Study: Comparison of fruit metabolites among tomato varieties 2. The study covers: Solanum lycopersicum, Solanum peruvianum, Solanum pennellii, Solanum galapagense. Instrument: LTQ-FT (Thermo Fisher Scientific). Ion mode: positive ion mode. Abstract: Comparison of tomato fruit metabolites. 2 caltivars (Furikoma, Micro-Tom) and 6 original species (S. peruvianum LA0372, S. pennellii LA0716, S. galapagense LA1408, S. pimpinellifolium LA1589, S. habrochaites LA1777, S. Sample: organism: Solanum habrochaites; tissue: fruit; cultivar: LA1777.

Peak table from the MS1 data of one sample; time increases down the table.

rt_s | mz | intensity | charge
2049 | 730.539 | 6.9e3 | -
2051 | 280.248 | 4.2e4 | -
2051 | 249.203 | 2.8e4 | -
2051 | 610.295 | 1.4e4 | -
2051 | 224.186 | 1.3e4 | -
2051 | 376.049 | 7.0e3 | -
2051 | 267.232 | 5.0e3 | -
2053 | 249.208 | 3.5e4 | -
2053 | 541.617 | 1.1e4 | -
2054 | 682.468 | 3.8e4 | -
2054 | 786.603 | 1.2e4 | -
2056 | 377.041 | 8.5e4 | -
2056 | 142.097 | 3.6e4 | -
2058 | 530.468 | 6.5e4 | 1
2058 | 249.148 | 4.0e4 | -
2058 | 381.035 | 2.6e4 | -
2062 | 308.001 | 2.0e4 | -
2062 | 378.046 | 1.0e4 | -
2064 | 810.900 | 4.4e4 | -
2064 | 253.079 | 2.5e4 | -
2064 | 861.340 | 2.1e4 | -
2064 | 1101.661 | 1.6e4 | -
2066 | 861.359 | 8.2e4 | 1
2069 | 378.022 | 9.9e3 | -
2071 | 382.029 | 1.9e4 | -
2072 | 811.919 | 3.5e4 | -
2076 | 379.038 | 7.7e4 | -
2076 | 304.300 | 2.7e4 | -
2078 | 142.097 | 5.3e4 | -
2078 | 378.040 | 3.0e4 | -
2078 | 758.549 | 9.6e3 | -
2079 | 249.206 | 6.6e4 | -
2081 | 810.398 | 3.6e4 | -
2081 | 294.264 | 1.2e4 | -
2081 | 198.185 | 9.5e3 | -
2081 | 236.178 | 5.3e3 | -
2083 | 476.277 | 2.6e4 | -
2083 | 309.998 | 1.7e4 | -
2083 | 812.420 | 1.0e4 | -
2088 | 142.098 | 3.3e4 | -
2088 | 250.209 | 1.1e4 | -
2090 | 381.036 | 2.5e4 | -
2092 | 377.041 | 8.5e4 | -
2092 | 266.233 | 6.9e4 | -
2092 | 309.998 | 2.0e4 | -
2092 | 470.357 | 1.5e4 | -
2092 | 215.848 | 1.2e4 | -
2094 | 236.184 | 7.1e4 | -
2094 | 1120.731 | 1.2e4 | -
2094 | 539.609 | 1.0e4 | -
2094 | 1139.614 | 9.1e3 | -
2100 | 269.809 | 8.9e3 | -
2102 | 540.621 | 9.5e3 | -
2104 | 610.295 | 1.6e4 | -
2105 | 378.039 | 4.4e4 | -
2105 | 540.938 | 1.6e4 | -
2105 | 280.248 | 8.8e3 | -
2107 | 810.448 | 8.3e3 | -
2109 | 810.900 | 3.1e4 | -
2109 | 198.185 | 1.4e4 | -
2109 | 1141.662 | 7.6e3 | -
2111 | 142.098 | 3.0e4 | -
2111 | 758.555 | 1.1e4 | -
2111 | 380.042 | 7.6e3 | -
2113 | 224.186 | 1.1e4 | -
2113 | 207.159 | 5.0e3 | -
2117 | 381.036 | 2.8e4 | -
2117 | 271.188 | 1.5e4 | -
2117 | 476.272 | 6.6e3 | -
2119 | 142.098 | 4.0e4 | -
2119 | 546.279 | 7.2e3 | -
2119 | 376.023 | 5.0e3 | -
2121 | 266.233 | 6.0e4 | -
2121 | 476.277 | 2.2e4 | -
2121 | 359.745 | 1.5e4 | -
2121 | 539.614 | 1.3e4 | -
2121 | 198.185 | 1.1e4 | -
2121 | 236.177 | 7.3e3 | -
2123 | 249.206 | 5.4e4 | -
2123 | 308.001 | 2.0e4 | -
2123 | 810.935 | 1.4e4 | -
2125 | 1102.664 | 8.9e3 | -
2126 | 371.327 | 3.3e4 | -
2126 | 540.621 | 8.4e3 | -
2126 | 382.025 | 6.1e3 | -
2128 | 539.624 | 1.4e4 | -
2128 | 730.539 | 1.2e4 | -
2128 | 250.210 | 8.1e3 | -
2128 | 579.271 | 6.2e3 | -
2130 | 253.086 | 3.6e4 | -
2132 | 359.747 | 1.0e4 | -
2132 | 811.437 | 6.9e3 | -
2132 | 345.282 | 6.1e3 | -
2132 | 311.995 | 5.7e3 | -
2134 | 758.553 | 1.1e4 | 1
2134 | 269.812 | 9.4e3 | -
2134 | 545.944 | 8.1e3 | -
2136 | 207.159 | 9.8e3 | -
2136 | 143.118 | 6.2e3 | -
2136 | 1075.518 | 4.9e3 | -
